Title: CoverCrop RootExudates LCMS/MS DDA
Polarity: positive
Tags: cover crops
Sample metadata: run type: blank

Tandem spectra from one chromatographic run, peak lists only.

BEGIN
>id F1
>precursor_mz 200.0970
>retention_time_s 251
[55.053] 81
[55.056] 132
[72.047] 200
[72.052] 102
[83.085] 181
[100.039] 1000
[100.047] 314
[101.050] 130
[107.092] 78
[129.070] 84
[130.076] 110
[131.073] 93
[145.086] 78
[146.100] 90
[159.025] 108
[173.103] 109
[185.103] 91
[186.122] 200
END

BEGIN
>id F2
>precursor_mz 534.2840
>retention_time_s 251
[86.069] 207
[89.060] 318
[95.056] 155
[103.039] 1000
[133.084] 602
[133.092] 252
[145.067] 216
[147.064] 227
[177.113] 192
[191.093] 166
[191.100] 224
[295.175] 183
[296.127] 274
[318.169] 199
[369.021] 202
[435.102] 437
[516.331] 205
[517.247] 196
END

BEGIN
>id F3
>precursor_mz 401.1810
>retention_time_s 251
[89.048] 50
[112.113] 52
[112.121] 49
[124.084] 50
[134.062] 150
[148.073] 40
[156.084] 45
[175.123] 40
[176.072] 41
[232.173] 40
[235.144] 261
[236.151] 52
[281.150] 1000
[282.155] 178
[282.166] 56
[302.093] 43
[339.153] 76
[356.128] 44
END

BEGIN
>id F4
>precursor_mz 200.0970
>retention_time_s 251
[55.051] 57
[55.056] 145
[72.046] 217
[83.084] 332
[91.054] 147
[93.067] 60
[100.037] 431
[100.044] 1000
[101.037] 60
[105.070] 86
[117.934] 88
[129.069] 60
[141.081] 67
[146.090] 59
[157.086] 64
[159.049] 99
[159.099] 64
[186.069] 75
END

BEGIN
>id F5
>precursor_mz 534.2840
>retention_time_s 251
[89.062] 438
[103.038] 570
[103.044] 398
[131.073] 195
[133.088] 1000
[147.062] 172
[177.109] 173
[177.118] 232
[177.126] 394
[191.092] 280
[251.148] 192
[305.141] 275
[405.222] 189
[435.223] 187
[477.220] 195
[478.768] 179
[490.312] 184
[517.307] 181
END

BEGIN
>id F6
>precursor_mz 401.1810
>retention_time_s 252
[100.114] 42
[107.048] 54
[111.085] 37
[112.114] 65
[112.122] 43
[157.042] 36
[177.126] 51
[235.146] 368
[236.153] 56
[244.102] 36
[281.150] 1000
[282.145] 42
[341.175] 48
[343.191] 50
[375.182] 50
[384.223] 82
[384.242] 37
[401.179] 43
END

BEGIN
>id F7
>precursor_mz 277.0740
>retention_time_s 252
[96.090] 245
[108.080] 325
[119.084] 339
[122.098] 271
[135.081] 291
[135.093] 386
[149.107] 649
[149.116] 273
[163.089] 320
[177.103] 811
[189.093] 1000
[191.071] 229
[195.112] 556
[195.121] 922
[195.128] 264
[196.109] 381
[231.106] 248
[259.185] 419
END

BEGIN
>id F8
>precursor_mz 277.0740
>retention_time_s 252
[110.101] 216
[122.105] 241
[133.105] 233
[135.076] 143
[135.090] 1000
[136.084] 385
[149.102] 202
[153.148] 134
[163.091] 152
[177.104] 501
[178.128] 224
[189.090] 398
[195.113] 352
[195.124] 194
[196.139] 167
[231.097] 573
[259.191] 257
[260.207] 137
END

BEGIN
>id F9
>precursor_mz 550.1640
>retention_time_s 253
[112.044] 45
[116.110] 40
[119.047] 71
[130.051] 272
[135.081] 1000
[136.084] 57
[207.053] 63
[242.093] 140
[275.076] 597
[287.073] 96
[310.076] 140
[318.117] 274
[327.097] 69
[406.198] 36
[421.135] 57
[421.150] 133
[422.143] 49
[475.152] 182
END

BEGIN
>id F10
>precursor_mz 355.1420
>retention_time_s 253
[89.060] 87
[109.073] 108
[111.080] 126
[112.114] 1000
[114.086] 91
[114.095] 88
[121.062] 79
[149.092] 97
[159.078] 103
[197.086] 226
[200.784] 82
[210.154] 122
[253.143] 116
[267.163] 103
[278.213] 121
[332.149] 87
[337.210] 112
[338.170] 203
END

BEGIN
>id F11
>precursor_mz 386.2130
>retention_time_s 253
[83.053] 161
[87.046] 1000
[100.119] 191
[112.114] 388
[133.102] 262
[149.081] 161
[149.130] 210
[151.069] 181
[168.114] 216
[212.179] 158
[242.107] 168
[276.136] 284
[281.140] 161
[304.163] 163
[313.165] 168
[358.257] 197
[363.040] 161
[368.215] 164
END

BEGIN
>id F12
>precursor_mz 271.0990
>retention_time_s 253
[98.102] 99
[100.993] 203
[101.000] 149
[109.050] 115
[110.080] 120
[111.043] 247
[124.087] 109
[145.019] 1000
[147.085] 112
[152.061] 88
[158.158] 114
[161.068] 247
[174.073] 130
[183.078] 257
[183.086] 141
[189.044] 543
[227.104] 137
[233.071] 328
END

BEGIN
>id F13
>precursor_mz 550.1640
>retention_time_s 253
[107.050] 28
[119.051] 95
[130.050] 208
[135.080] 1000
[136.088] 33
[207.047] 26
[241.090] 61
[242.094] 111
[270.045] 29
[275.074] 629
[276.076] 47
[287.072] 31
[310.073] 170
[318.117] 354
[404.119] 41
[421.143] 129
[422.149] 26
[475.153] 107
END

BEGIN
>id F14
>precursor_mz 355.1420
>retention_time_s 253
[99.081] 318
[104.052] 204
[112.106] 325
[112.112] 1000
[112.119] 704
[114.091] 705
[135.081] 231
[156.104] 224
[171.108] 207
[197.075] 210
[197.084] 479
[240.139] 294
[253.144] 502
[258.119] 377
[265.163] 264
[295.169] 271
[319.158] 231
[337.168] 281
END

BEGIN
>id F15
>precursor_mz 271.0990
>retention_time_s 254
[100.991] 485
[111.045] 286
[112.118] 204
[123.083] 182
[135.118] 168
[139.048] 174
[145.018] 1000
[150.092] 236
[152.064] 223
[161.057] 165
[161.065] 209
[174.072] 209
[189.039] 231
[189.048] 546
[205.089] 270
[215.072] 176
[233.067] 442
[233.079] 696
END

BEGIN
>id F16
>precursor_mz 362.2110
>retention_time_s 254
[83.066] 66
[107.048] 71
[112.081] 71
[134.060] 124
[134.070] 71
[136.079] 85
[165.108] 52
[221.092] 48
[235.145] 1000
[236.148] 167
[263.086] 50
[263.148] 58
[275.106] 46
[284.180] 54
[303.170] 231
[304.180] 62
[344.226] 73
[362.207] 206
END

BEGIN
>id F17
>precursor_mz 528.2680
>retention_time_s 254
[147.059] 95
[174.087] 98
[204.182] 89
[251.117] 84
[268.163] 79
[373.128] 81
[373.184] 97
[387.167] 76
[404.145] 102
[414.206] 103
[418.239] 92
[437.132] 103
[446.760] 89
[470.191] 85
[470.723] 77
[510.277] 106
[511.211] 1000
[511.236] 131
END

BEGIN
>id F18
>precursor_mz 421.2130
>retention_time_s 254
[107.049] 455
[107.057] 515
[112.037] 720
[112.113] 781
[136.083] 629
[143.084] 493
[149.023] 692
[153.072] 493
[192.139] 523
[193.144] 485
[231.095] 455
[261.230] 507
[318.228] 1000
[362.214] 455
[363.206] 493
[385.137] 704
[404.170] 561
[404.208] 636
END

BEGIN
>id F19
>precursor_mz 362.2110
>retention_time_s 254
[101.080] 84
[107.049] 88
[107.058] 90
[134.057] 85
[155.119] 163
[159.110] 114
[175.112] 110
[221.096] 113
[235.147] 1000
[235.157] 339
[236.156] 137
[263.096] 82
[280.164] 118
[281.158] 200
[303.171] 239
[304.169] 82
[344.233] 99
[345.178] 109
END

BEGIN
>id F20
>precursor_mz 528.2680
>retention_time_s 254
[113.079] 233
[121.086] 278
[150.098] 259
[200.111] 345
[209.121] 333
[280.219] 252
[310.050] 215
[319.201] 185
[334.191] 200
[398.156] 182
[413.208] 182
[429.231] 213
[462.271] 211
[467.175] 182
[510.317] 204
[510.341] 188
[511.211] 1000
[511.230] 232
END

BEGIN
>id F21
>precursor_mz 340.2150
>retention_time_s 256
[112.112] 1000
[112.122] 151
[113.115] 106
[140.072] 25
[145.100] 32
[147.073] 36
[155.054] 31
[180.133] 24
[197.075] 37
[205.158] 25
[223.138] 26
[237.000] 45
[240.072] 27
[242.115] 35
[258.111] 54
[259.114] 28
[304.196] 44
[322.241] 81
END

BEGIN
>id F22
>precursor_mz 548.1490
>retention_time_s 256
[135.079] 763
[135.088] 240
[182.028] 117
[222.059] 1000
[239.158] 65
[270.112] 134
[273.063] 76
[298.092] 96
[299.079] 111
[300.106] 787
[316.105] 160
[325.090] 157
[354.114] 71
[373.127] 166
[473.128] 89
[473.147] 71
[478.181] 63
[518.761] 70
END

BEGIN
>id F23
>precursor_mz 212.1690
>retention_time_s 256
[79.991] 121
[83.087] 236
[84.043] 181
[88.959] 101
[101.097] 176
[106.071] 101
[112.109] 378
[112.115] 1000
[113.111] 107
[121.096] 117
[132.081] 108
[133.105] 105
[137.092] 133
[143.080] 123
[144.059] 206
[154.069] 163
[169.086] 112
[182.098] 213
END

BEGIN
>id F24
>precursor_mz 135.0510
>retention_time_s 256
[77.041] 637
[79.058] 181
[81.043] 76
[91.053] 517
[92.052] 80
[94.058] 45
[95.054] 148
[105.067] 83
[106.065] 83
[107.047] 1000
[107.075] 47
[108.056] 82
[116.058] 122
[119.061] 256
[120.069] 80
[120.075] 239
[121.072] 45
[121.089] 117
END

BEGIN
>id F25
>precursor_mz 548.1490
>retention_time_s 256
[129.071] 129
[130.057] 100
[135.048] 104
[135.079] 1000
[135.087] 331
[136.083] 87
[179.018] 104
[222.058] 854
[273.071] 75
[298.091] 159
[300.109] 976
[316.103] 190
[325.091] 232
[325.107] 106
[373.128] 191
[392.204] 162
[431.191] 80
[473.138] 198
END

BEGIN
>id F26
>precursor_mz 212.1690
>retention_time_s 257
[83.089] 145
[101.100] 161
[107.085] 139
[112.108] 293
[112.116] 1000
[120.091] 238
[141.074] 147
[142.126] 108
[144.056] 103
[149.132] 97
[157.102] 291
[157.117] 188
[165.074] 114
[169.071] 137
[170.076] 330
[170.107] 114
[170.117] 108
[196.111] 269
END

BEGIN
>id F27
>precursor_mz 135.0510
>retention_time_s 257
[77.041] 948
[77.046] 250
[78.041] 73
[79.051] 48
[79.057] 153
[80.057] 50
[91.055] 469
[93.058] 75
[95.050] 56
[102.050] 103
[105.075] 64
[107.050] 1000
[107.058] 132
[108.047] 54
[108.056] 103
[115.054] 81
[119.061] 460
[120.057] 87
END

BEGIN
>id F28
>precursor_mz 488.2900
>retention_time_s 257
[130.057] 437
[177.096] 791
[227.190] 639
[274.197] 437
[293.166] 479
[315.135] 513
[341.209] 917
[343.101] 563
[365.075] 479
[369.166] 471
[387.117] 437
[388.198] 471
[389.268] 404
[420.179] 580
[428.237] 412
[470.259] 1000
[471.298] 681
[471.326] 530
END

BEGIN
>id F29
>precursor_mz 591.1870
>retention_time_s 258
[173.099] 195
[185.041] 139
[225.126] 124
[235.136] 115
[255.088] 118
[276.125] 156
[361.713] 110
[419.085] 255
[429.152] 1000
[430.161] 454
[444.246] 127
[509.241] 180
[512.135] 175
[540.155] 110
[547.241] 161
[574.225] 122
[574.276] 137
[583.779] 130
END

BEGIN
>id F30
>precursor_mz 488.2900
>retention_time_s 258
[60.047] 550
[112.078] 380
[132.082] 1000
[164.121] 643
[171.079] 543
[177.093] 413
[177.106] 411
[210.153] 564
[222.126] 655
[228.123] 403
[297.105] 434
[297.218] 426
[355.942] 426
[388.181] 426
[430.234] 752
[471.202] 651
[471.224] 401
[471.272] 519
END

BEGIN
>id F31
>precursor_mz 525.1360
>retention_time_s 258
[135.081] 16
[144.083] 16
[177.103] 17
[196.104] 15
[214.133] 14
[227.057] 25
[279.144] 16
[286.121] 26
[301.099] 61
[304.164] 21
[359.097] 47
[385.069] 24
[403.083] 39
[427.272] 17
[439.158] 83
[481.168] 1000
[482.173] 132
[508.269] 14
END

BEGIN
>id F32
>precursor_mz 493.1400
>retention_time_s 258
[112.113] 40
[119.047] 116
[119.053] 55
[135.079] 463
[223.067] 80
[241.083] 80
[242.090] 135
[269.042] 57
[270.077] 44
[275.073] 1000
[275.158] 69
[276.076] 88
[276.086] 65
[330.101] 48
[347.095] 132
[362.202] 74
[364.128] 153
[371.665] 42
END

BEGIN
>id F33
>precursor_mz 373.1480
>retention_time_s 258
[87.056] 142
[112.113] 129
[116.039] 107
[127.064] 93
[133.061] 1000
[133.110] 126
[134.061] 102
[144.067] 73
[154.131] 71
[204.979] 97
[211.098] 156
[241.122] 540
[246.149] 111
[262.232] 75
[263.198] 109
[284.086] 79
[331.145] 72
[355.176] 82
END

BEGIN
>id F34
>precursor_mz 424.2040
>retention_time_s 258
[91.060] 165
[112.098] 173
[112.112] 1000
[123.078] 163
[135.084] 186
[145.049] 233
[172.133] 765
[178.096] 214
[222.084] 137
[296.222] 165
[324.189] 149
[388.188] 217
[406.236] 176
[406.266] 145
[407.215] 207
[407.245] 143
[408.212] 148
[424.200] 411
END

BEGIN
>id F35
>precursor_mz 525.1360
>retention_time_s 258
[135.080] 35
[169.090] 29
[184.078] 52
[205.100] 30
[214.086] 46
[225.076] 28
[271.041] 31
[301.099] 79
[345.222] 32
[373.184] 28
[413.176] 30
[439.157] 39
[439.183] 34
[453.259] 41
[481.169] 1000
[482.174] 215
[508.249] 30
[508.287] 32
END

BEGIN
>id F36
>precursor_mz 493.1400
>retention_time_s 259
[119.051] 252
[120.085] 71
[130.049] 75
[135.082] 651
[136.081] 125
[241.087] 274
[242.086] 74
[242.097] 235
[275.073] 1000
[276.084] 124
[287.102] 69
[318.115] 90
[347.089] 123
[348.108] 141
[362.086] 72
[364.128] 201
[475.248] 72
[475.315] 75
END

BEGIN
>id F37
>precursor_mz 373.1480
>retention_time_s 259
[87.053] 86
[87.057] 198
[107.091] 80
[110.073] 99
[133.060] 1000
[133.067] 300
[135.077] 102
[147.082] 199
[151.052] 109
[171.086] 96
[211.095] 80
[226.095] 85
[241.124] 711
[242.130] 94
[274.156] 104
[283.058] 123
[284.065] 129
[292.152] 103
END

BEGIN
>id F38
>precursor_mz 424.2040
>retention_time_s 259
[112.110] 429
[112.116] 1000
[136.060] 131
[137.104] 133
[144.068] 141
[152.111] 184
[160.081] 192
[172.129] 201
[172.137] 269
[177.098] 133
[187.064] 142
[191.103] 137
[277.199] 113
[295.168] 172
[316.174] 437
[406.242] 132
[406.266] 118
[407.227] 135
END

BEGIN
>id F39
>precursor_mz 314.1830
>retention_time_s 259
[91.060] 69
[98.060] 49
[107.051] 135
[112.114] 255
[135.082] 1000
[136.081] 97
[136.088] 70
[139.083] 55
[147.082] 51
[173.108] 73
[179.091] 53
[179.136] 49
[180.133] 140
[180.142] 146
[190.115] 53
[193.058] 57
[214.121] 50
[284.200] 73
END

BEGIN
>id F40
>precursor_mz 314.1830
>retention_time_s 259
[97.064] 121
[105.077] 134
[107.049] 155
[109.102] 114
[112.114] 458
[135.079] 1000
[135.087] 643
[148.114] 140
[180.136] 116
[202.130] 148
[204.143] 120
[215.068] 118
[230.172] 134
[232.127] 169
[268.217] 171
[283.186] 117
[284.202] 116
[314.184] 208
END

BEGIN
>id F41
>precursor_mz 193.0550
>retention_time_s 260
[79.055] 167
[79.063] 142
[91.054] 300
[92.053] 142
[95.058] 139
[105.067] 199
[105.076] 251
[107.051] 241
[107.082] 177
[111.094] 1000
[115.053] 173
[118.070] 139
[134.017] 181
[134.991] 278
[135.010] 215
[135.045] 445
[147.048] 142
[178.085] 201
END

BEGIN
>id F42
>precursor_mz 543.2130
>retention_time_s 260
[112.111] 169
[167.103] 158
[177.097] 195
[215.114] 164
[221.057] 164
[243.128] 204
[251.070] 169
[309.164] 158
[326.156] 152
[341.237] 181
[385.893] 161
[439.217] 149
[449.719] 238
[511.201] 483
[511.217] 1000
[525.266] 223
[525.287] 233
[526.294] 334
END

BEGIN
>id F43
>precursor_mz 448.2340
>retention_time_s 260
[112.111] 1000
[135.083] 509
[136.074] 289
[169.082] 289
[178.138] 382
[195.053] 272
[201.103] 280
[227.137] 543
[232.101] 395
[269.254] 255
[269.269] 272
[276.124] 297
[277.185] 302
[299.088] 272
[366.835] 263
[390.178] 332
[391.193] 255
[448.240] 683
END

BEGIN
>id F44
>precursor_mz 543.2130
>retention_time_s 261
[109.068] 551
[153.053] 390
[171.076] 415
[184.088] 652
[281.138] 813
[285.194] 559
[320.100] 407
[325.265] 407
[347.229] 457
[378.697] 551
[400.158] 390
[406.736] 610
[432.146] 508
[508.191] 525
[511.207] 1000
[514.237] 466
[525.203] 432
[525.316] 652
END

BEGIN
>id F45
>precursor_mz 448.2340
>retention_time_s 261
[112.106] 288
[112.114] 1000
[135.088] 288
[174.092] 321
[176.114] 299
[180.067] 347
[191.112] 326
[229.058] 315
[304.162] 321
[334.212] 401
[347.247] 358
[366.195] 353
[386.207] 433
[390.203] 540
[402.233] 433
[430.208] 359
[430.228] 325
[431.184] 294
END

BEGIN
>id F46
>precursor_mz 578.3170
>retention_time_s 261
[87.043] 271
[89.060] 562
[89.069] 213
[103.037] 614
[103.046] 663
[120.081] 173
[133.087] 1000
[163.102] 225
[177.121] 168
[221.097] 186
[221.146] 213
[221.156] 177
[235.119] 169
[312.167] 190
[403.175] 205
[534.223] 170
[536.267] 196
[578.309] 230
END

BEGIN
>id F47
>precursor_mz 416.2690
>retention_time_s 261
[85.080] 35
[112.112] 1000
[112.118] 267
[113.112] 37
[113.118] 80
[177.094] 38
[182.156] 35
[213.121] 36
[268.098] 34
[270.219] 39
[284.185] 32
[291.156] 33
[300.206] 32
[301.121] 33
[343.183] 50
[371.175] 42
[398.200] 40
[398.286] 38
END

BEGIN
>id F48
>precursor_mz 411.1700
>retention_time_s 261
[93.075] 233
[97.064] 219
[112.083] 393
[112.110] 695
[112.117] 1000
[162.059] 226
[205.129] 400
[213.115] 258
[279.122] 237
[279.148] 268
[284.171] 217
[297.136] 282
[313.144] 226
[324.187] 223
[330.132] 244
[337.160] 264
[394.253] 236
[394.273] 403
END

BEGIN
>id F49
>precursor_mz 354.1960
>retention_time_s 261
[107.084] 192
[112.112] 1000
[113.112] 153
[114.092] 221
[119.087] 203
[123.080] 616
[163.083] 266
[165.141] 155
[173.119] 169
[182.153] 246
[182.164] 182
[272.109] 168
[272.131] 413
[272.139] 158
[297.130] 162
[308.266] 155
[337.162] 359
[354.199] 342
END

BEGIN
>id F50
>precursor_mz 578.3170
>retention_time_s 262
[89.052] 178
[89.060] 261
[103.037] 132
[103.042] 276
[119.093] 131
[133.088] 1000
[145.044] 125
[147.068] 150
[177.114] 384
[209.165] 148
[499.229] 179
[519.242] 164
[535.238] 135
[556.210] 141
[560.351] 158
[561.253] 139
[561.329] 127
[578.325] 702
END

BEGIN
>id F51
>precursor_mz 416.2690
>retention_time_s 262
[83.086] 61
[109.069] 76
[111.084] 56
[112.112] 1000
[115.078] 43
[155.109] 49
[163.083] 58
[165.132] 64
[176.111] 44
[242.115] 45
[271.138] 53
[310.189] 47
[312.167] 91
[324.100] 51
[328.153] 63
[334.167] 51
[349.683] 74
[381.238] 43
END

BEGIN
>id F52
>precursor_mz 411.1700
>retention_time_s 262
[109.101] 293
[112.111] 1000
[112.117] 394
[182.156] 389
[183.119] 299
[202.070] 310
[241.146] 310
[263.090] 406
[267.128] 755
[278.206] 473
[305.162] 334
[324.160] 355
[351.211] 355
[368.273] 310
[375.132] 575
[393.241] 772
[394.307] 372
[411.173] 851
END

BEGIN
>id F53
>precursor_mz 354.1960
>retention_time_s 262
[81.072] 96
[83.088] 93
[91.052] 99
[98.029] 91
[111.042] 98
[112.113] 1000
[114.092] 179
[158.083] 100
[209.086] 161
[211.145] 101
[219.116] 98
[222.187] 127
[255.133] 90
[265.188] 110
[280.144] 87
[319.240] 139
[336.218] 98
[354.193] 359
END

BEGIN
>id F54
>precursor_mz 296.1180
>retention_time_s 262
[109.103] 293
[112.111] 1000
[112.119] 260
[121.102] 194
[126.126] 401
[131.095] 178
[132.114] 178
[135.079] 197
[137.100] 386
[162.069] 200
[197.042] 507
[213.163] 216
[214.083] 158
[238.111] 168
[238.119] 490
[260.171] 227
[261.107] 183
[261.216] 189
END

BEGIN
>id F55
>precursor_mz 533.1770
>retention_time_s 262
[156.034] 264
[178.135] 347
[204.976] 311
[204.984] 1000
[284.216] 233
[309.088] 308
[309.108] 292
[352.996] 518
[371.010] 501
[383.729] 268
[415.512] 241
[429.049] 706
[429.135] 320
[434.191] 264
[515.246] 302
[516.233] 283
[516.308] 304
[516.330] 233
END

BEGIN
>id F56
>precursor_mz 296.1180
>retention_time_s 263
[73.043] 325
[112.109] 571
[112.114] 590
[112.120] 500
[114.092] 420
[121.103] 468
[123.081] 596
[126.126] 419
[135.117] 390
[165.100] 367
[192.103] 378
[197.044] 1000
[197.052] 454
[199.123] 346
[214.081] 342
[214.091] 859
[239.120] 325
[261.200] 543
END

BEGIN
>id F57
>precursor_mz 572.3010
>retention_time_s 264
[185.100] 500
[187.082] 674
[197.068] 570
[219.066] 628
[278.118] 512
[284.175] 779
[307.152] 628
[310.051] 593
[312.158] 721
[410.222] 500
[422.174] 593
[424.049] 756
[466.765] 1000
[493.216] 663
[515.316] 674
[518.265] 732
[526.126] 512
[555.377] 523
END

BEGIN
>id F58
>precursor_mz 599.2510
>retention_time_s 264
[170.132] 445
[229.165] 316
[311.191] 678
[326.017] 342
[367.691] 368
[389.253] 471
[411.036] 704
[421.209] 323
[436.351] 381
[455.317] 310
[460.231] 310
[541.276] 626
[564.394] 663
[581.396] 729
[581.420] 394
[582.346] 1000
[582.385] 497
[585.971] 394
END

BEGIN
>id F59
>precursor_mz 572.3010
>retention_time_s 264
[112.115] 74
[199.178] 74
[263.198] 69
[279.090] 71
[301.232] 69
[310.201] 72
[312.167] 65
[313.127] 110
[413.234] 110
[432.169] 69
[443.190] 84
[457.325] 72
[485.192] 91
[513.237] 103
[524.266] 66
[554.174] 122
[555.196] 86
[572.309] 1000
END

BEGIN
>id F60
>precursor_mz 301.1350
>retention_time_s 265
[91.056] 30
[93.067] 23
[105.070] 31
[111.046] 28
[121.102] 40
[135.118] 35
[145.070] 30
[145.099] 54
[153.097] 22
[163.111] 37
[173.095] 23
[191.138] 23
[220.128] 38
[220.137] 60
[258.055] 220
[259.057] 51
[286.048] 1000
[287.054] 167
END

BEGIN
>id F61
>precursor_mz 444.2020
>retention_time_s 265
[82.070] 488
[97.069] 702
[108.091] 551
[112.113] 496
[120.086] 504
[122.030] 622
[135.079] 591
[144.076] 496
[215.046] 507
[245.072] 543
[262.200] 685
[270.127] 895
[293.101] 567
[385.222] 599
[386.192] 496
[399.176] 678
[408.271] 488
[426.225] 1000
END

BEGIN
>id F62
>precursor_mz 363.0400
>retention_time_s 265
[95.087] 478
[112.111] 1000
[140.071] 565
[154.122] 652
[180.107] 558
[185.130] 456
[190.119] 608
[208.129] 637
[209.092] 645
[223.133] 442
[264.128] 579
[281.160] 476
[282.156] 594
[282.176] 783
[322.135] 681
[345.161] 551
[346.135] 703
[347.267] 594
END

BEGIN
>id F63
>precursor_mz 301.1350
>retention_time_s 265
[79.056] 75
[83.088] 38
[107.049] 67
[107.084] 37
[107.090] 61
[121.102] 65
[123.079] 41
[163.078] 43
[174.133] 37
[202.092] 40
[220.134] 115
[220.145] 124
[255.136] 42
[258.054] 448
[283.101] 38
[286.047] 1000
[286.058] 381
[287.051] 196
END

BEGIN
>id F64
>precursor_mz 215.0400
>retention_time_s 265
[65.037] 27
[65.042] 24
[81.006] 20
[93.033] 252
[107.052] 26
[116.050] 21
[116.981] 21
[120.082] 21
[121.028] 1000
[122.032] 65
[131.065] 21
[133.058] 21
[133.067] 23
[133.078] 108
[134.103] 32
[183.101] 27
[199.070] 30
[200.109] 33
END

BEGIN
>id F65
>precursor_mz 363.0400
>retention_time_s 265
[107.087] 600
[112.115] 1000
[149.022] 462
[162.092] 406
[165.139] 556
[177.148] 581
[188.110] 537
[190.122] 625
[199.092] 644
[205.102] 422
[210.113] 447
[246.131] 485
[282.173] 619
[319.160] 500
[323.145] 675
[340.209] 444
[345.222] 406
[347.217] 638
END

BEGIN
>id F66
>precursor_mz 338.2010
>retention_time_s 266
[105.070] 40
[107.085] 180
[112.112] 244
[112.117] 79
[121.102] 35
[136.113] 54
[149.096] 593
[150.101] 59
[160.114] 38
[178.123] 184
[196.135] 48
[238.143] 35
[260.202] 136
[278.156] 52
[278.218] 47
[294.151] 50
[320.222] 1000
[321.226] 152
END

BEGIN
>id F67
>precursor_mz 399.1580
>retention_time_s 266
[89.061] 257
[112.112] 224
[121.069] 146
[131.086] 128
[147.082] 250
[159.076] 210
[193.073] 559
[193.081] 123
[211.055] 136
[211.067] 169
[211.082] 1000
[227.068] 154
[241.121] 648
[241.131] 387
[242.129] 194
[381.178] 857
[382.177] 237
[399.156] 172
END

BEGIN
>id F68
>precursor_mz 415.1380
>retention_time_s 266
[100.117] 50
[104.114] 48
[112.076] 146
[112.115] 38
[133.085] 33
[148.115] 33
[171.089] 36
[173.112] 49
[175.108] 277
[184.084] 36
[209.049] 212
[212.138] 38
[227.059] 1000
[227.070] 257
[228.066] 87
[254.161] 35
[260.779] 33
[397.208] 53
END

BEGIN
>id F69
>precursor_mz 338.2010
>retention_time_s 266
[107.085] 216
[112.113] 446
[121.106] 39
[133.100] 40
[136.115] 36
[149.098] 616
[151.121] 33
[160.115] 47
[178.127] 181
[206.153] 35
[209.119] 67
[238.145] 72
[260.202] 103
[261.203] 36
[278.212] 87
[294.147] 75
[320.222] 1000
[321.228] 160
END

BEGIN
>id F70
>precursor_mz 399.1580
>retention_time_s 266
[89.062] 136
[112.112] 262
[126.097] 110
[147.081] 229
[159.079] 324
[193.070] 358
[193.080] 209
[205.132] 104
[209.052] 130
[211.060] 152
[211.079] 1000
[212.082] 125
[227.062] 220
[241.122] 691
[325.224] 119
[348.154] 115
[381.169] 114
[381.182] 464
END

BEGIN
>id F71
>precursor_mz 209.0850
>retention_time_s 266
[79.057] 328
[91.054] 166
[104.011] 170
[105.072] 548
[107.089] 174
[121.067] 198
[122.091] 172
[127.018] 177
[130.079] 143
[133.013] 151
[135.079] 1000
[136.089] 181
[139.085] 158
[145.102] 227
[145.111] 207
[163.121] 142
[194.089] 284
[195.108] 147
END

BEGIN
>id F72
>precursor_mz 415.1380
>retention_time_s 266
[112.073] 166
[112.113] 110
[133.084] 80
[139.076] 68
[147.046] 67
[165.037] 90
[175.110] 318
[177.090] 83
[206.035] 63
[209.047] 170
[209.057] 170
[217.144] 71
[225.021] 84
[227.060] 1000
[228.059] 68
[275.187] 75
[323.207] 86
[397.205] 61
END

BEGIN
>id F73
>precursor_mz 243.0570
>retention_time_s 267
[103.055] 23
[118.066] 29
[130.059] 16
[145.074] 101
[145.081] 76
[157.067] 38
[161.081] 13
[170.070] 141
[170.079] 39
[172.088] 719
[173.087] 24
[173.097] 40
[198.067] 1000
[199.073] 79
[200.085] 61
[201.085] 13
[216.081] 11
[226.066] 18
END

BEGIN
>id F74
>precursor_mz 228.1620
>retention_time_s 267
[55.056] 108
[83.083] 367
[99.081] 433
[112.113] 1000
[121.033] 131
[123.080] 99
[129.072] 99
[131.091] 235
[141.074] 241
[159.099] 96
[182.095] 122
[183.053] 131
[186.109] 108
[187.040] 110
[198.097] 99
[198.115] 96
[213.076] 128
[215.095] 180
END
